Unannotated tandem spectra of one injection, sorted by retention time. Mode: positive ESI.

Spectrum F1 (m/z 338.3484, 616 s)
| MZ | I |
| :--- | :--- |
| 67.0549 | 21 |
| 69.0688 | 78 |
| 71.0851 | 38 |
| 79.0536 | 32 |
| 81.0681 | 47 |
| 83.0845 | 100 |
| 85.1003 | 31 |
| 86.0587 | 22 |
| 86.0973 | 15 |
| 91.0516 | 16 |
| 93.0683 | 47 |
| 95.0838 | 78 |
| 97.0638 | 33 |
| 97.0989 | 46 |
| 100.0736 | 58 |
| 107.0840 | 48 |
| 109.0997 | 45 |
| 114.0897 | 45 |
| 121.0984 | 29 |
| 125.0957 | 16 |
| 135.1149 | 36 |
| 149.1297 | 34 |

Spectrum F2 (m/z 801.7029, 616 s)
| MZ | I |
| :--- | :--- |
| 86.0951 | 8 |
| 146.9807 | 24 |
| 184.0716 | 100 |
| 185.0762 | 6 |
| 489.2306 | 4 |
| 599.5005 | 13 |
| 600.5107 | 5 |
| 621.4836 | 78 |
| 622.4921 | 22 |
| 623.4950 | 5 |
| 745.4802 | 58 |
| 746.4817 | 16 |
| 747.4829 | 6 |
| 755.5006 | 6 |
| 798.5339 | 6 |
| 799.5456 | 5 |

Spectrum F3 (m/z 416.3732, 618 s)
| MZ | I |
| :--- | :--- |
| 86.0931 | 6 |
| 95.0847 | 12 |
| 97.0659 | 8 |
| 107.0495 | 5 |
| 119.0860 | 5 |
| 122.0705 | 6 |
| 124.0841 | 7 |
| 124.9994 | 6 |
| 135.0790 | 9 |
| 148.0747 | 6 |
| 150.0680 | 18 |
| 151.0736 | 100 |
| 152.0787 | 30 |
| 163.1079 | 7 |
| 191.0314 | 5 |
| 191.1064 | 14 |
| 267.1210 | 7 |

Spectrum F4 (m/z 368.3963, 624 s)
| MZ | I |
| :--- | :--- |
| 85.0987 | 30 |
| 88.0746 | 100 |
| 97.0985 | 25 |
| 102.0890 | 44 |
| 116.1069 | 34 |
| 237.1061 | 27 |
| 242.2528 | 24 |

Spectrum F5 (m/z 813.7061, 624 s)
| MZ | I |
| :--- | :--- |
| 184.0713 | 100 |
| 185.0756 | 13 |
| 264.2670 | 16 |
| 632.6298 | 9 |
| 633.6357 | 4 |
| 794.6924 | 6 |
| 795.6880 | 4 |
| 809.5861 | 4 |
| 810.5909 | 8 |
| 811.6001 | 4 |

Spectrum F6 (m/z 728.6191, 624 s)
| MZ | I |
| :--- | :--- |
| 146.9790 | 4 |
| 184.0720 | 100 |
| 185.0722 | 4 |
| 236.2350 | 9 |
| 237.2402 | 3 |
| 264.2683 | 28 |
| 265.2700 | 7 |
| 293.1344 | 3 |
| 337.2671 | 3 |
| 530.5274 | 6 |
| 548.5380 | 11 |
| 685.4374 | 18 |
| 686.4292 | 5 |
| 710.5876 | 6 |
| 725.3820 | 4 |

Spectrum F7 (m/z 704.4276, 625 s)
| MZ | I |
| :--- | :--- |
| 184.0715 | 100 |
| 185.0727 | 7 |
| 223.0560 | 4 |
| 298.0787 | 3 |
| 353.1985 | 3 |
| 645.3585 | 5 |
| 671.3843 | 16 |
| 672.3937 | 10 |
| 702.4512 | 4 |
| 704.4349 | 5 |

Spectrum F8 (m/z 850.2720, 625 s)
| MZ | I |
| :--- | :--- |
| 184.0694 | 14 |
| 223.0627 | 17 |
| 281.0509 | 14 |
| 297.0795 | 22 |
| 299.0631 | 13 |
| 300.0647 | 6 |
| 341.0236 | 9 |
| 355.0694 | 100 |
| 356.0742 | 34 |
| 357.0665 | 18 |
| 358.0714 | 8 |
| 359.0267 | 24 |
| 360.0294 | 7 |
| 371.1009 | 93 |
| 372.0992 | 33 |
| 373.0901 | 10 |
| 429.0869 | 31 |
| 430.0924 | 15 |
| 431.0807 | 7 |
| 445.1204 | 41 |
| 446.1203 | 10 |
| 447.1140 | 9 |

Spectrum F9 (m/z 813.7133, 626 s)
| MZ | I |
| :--- | :--- |
| 184.0722 | 100 |
| 185.0739 | 11 |
| 186.0773 | 5 |
| 264.2668 | 25 |
| 265.2715 | 7 |
| 299.0611 | 3 |
| 355.0684 | 11 |
| 356.0678 | 5 |
| 614.6335 | 5 |
| 632.6329 | 10 |
| 633.6358 | 5 |
| 794.6907 | 5 |
| 795.7028 | 4 |
| 809.5907 | 4 |
| 810.5992 | 5 |
| 811.5901 | 4 |

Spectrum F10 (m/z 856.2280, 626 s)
| MZ | I |
| :--- | :--- |
| 149.0463 | 26 |
| 184.0717 | 54 |
| 185.0761 | 28 |
| 223.0611 | 34 |
| 297.0804 | 27 |
| 299.0605 | 21 |
| 305.9812 | 20 |
| 343.0136 | 26 |
| 355.0684 | 86 |
| 356.0691 | 74 |
| 357.0689 | 100 |
| 358.0649 | 27 |
| 359.0635 | 21 |
| 371.0961 | 68 |
| 372.1001 | 21 |
| 373.0951 | 38 |
| 374.1041 | 28 |
| 432.0853 | 23 |
| 446.1161 | 32 |
| 447.1182 | 33 |
| 448.1213 | 21 |
| 854.5710 | 20 |

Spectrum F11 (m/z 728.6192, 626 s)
| MZ | I |
| :--- | :--- |
| 46.0028 | 3 |
| 73.0080 | 3 |
| 123.0394 | 8 |
| 124.9999 | 4 |
| 133.0854 | 3 |
| 146.9805 | 3 |
| 184.0713 | 100 |
| 185.0743 | 5 |
| 224.1758 | 3 |
| 264.2612 | 5 |
| 531.5262 | 3 |
| 548.5409 | 6 |
| 588.5601 | 4 |
| 685.4406 | 22 |
| 686.4421 | 12 |
| 687.4263 | 5 |
| 709.8492 | 3 |
| 725.3879 | 3 |

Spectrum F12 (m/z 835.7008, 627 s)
| MZ | I |
| :--- | :--- |
| 89.0591 | 25 |
| 123.0816 | 24 |
| 184.0722 | 100 |
| 295.1499 | 26 |
| 648.5125 | 21 |
| 654.6259 | 23 |
| 773.5127 | 24 |
| 776.5879 | 25 |
| 831.5782 | 38 |
| 832.5842 | 39 |
| 833.5389 | 20 |
| 833.6147 | 21 |

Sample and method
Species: Homo sapiens
Acquired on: maXis
Sample: material: blood serum; clinical group: inflammatory bowel disease
Study: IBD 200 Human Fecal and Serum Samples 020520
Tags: human, fecal, IBD
